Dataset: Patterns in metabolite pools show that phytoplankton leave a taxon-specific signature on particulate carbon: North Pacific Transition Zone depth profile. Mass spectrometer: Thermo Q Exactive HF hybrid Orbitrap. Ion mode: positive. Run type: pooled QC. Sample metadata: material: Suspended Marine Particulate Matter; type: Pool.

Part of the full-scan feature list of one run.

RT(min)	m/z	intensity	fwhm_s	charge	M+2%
7.14	104.053	1.0e5	14	-	-
7.14	339.345	7.7e4	21	-	-
7.14	152.047	6.0e4	15	-	-
7.14	120.066	5.1e4	25	-	-
7.14	192.113	4.2e4	18	-	-
7.14	211.108	4.2e4	9	-	-
7.14	218.129	3.3e4	15	-	-
7.15	107.072	1.0e5	14	-	-
7.15	166.086	6.9e4	23	-	-
7.15	85.077	5.3e4	18	-	-
7.15	210.113	5.0e4	27	-	-
7.15	179.093	4.7e4	19	-	-
7.15	245.150	4.0e4	16	-	-
7.15	315.043	3.3e4	5	-	-
7.17	74.061	2.0e5	20	-	-
7.17	231.029	1.1e5	14	-	-
7.17	126.075	6.9e4	23	-	-
7.17	139.098	4.6e4	17	-	-
7.17	64.065	4.1e4	8	-	-
7.17	336.326	3.9e4	10	-	-
7.17	193.144	3.3e4	10	-	-
7.18	571.151	7.5e4	10	-	-
7.18	282.120	7.0e4	14	-	-
7.18	87.100	6.4e4	15	-	-
7.18	91.055	6.1e4	22	-	-
7.18	394.189	5.2e4	12	-	-
7.18	297.160	4.6e4	15	-	-
7.18	336.147	4.4e4	8	-	-
7.18	215.103	4.4e4	9	-	-
7.18	91.095	4.4e4	20	-	-
7.18	439.211	3.5e4	15	-	-
7.18	237.123	3.5e4	10	-	-
7.18	104.107	3.2e4	5	-	-
7.20	174.113	1.2e5	21	-	-
7.20	127.050	9.9e4	22	-	-
7.20	382.082	8.7e4	13	-	-
7.20	72.045	6.4e4	21	-	-
7.20	399.911	6.4e4	18	-	-
7.20	116.071	6.1e4	13	-	-
7.20	128.071	5.5e4	20	-	-
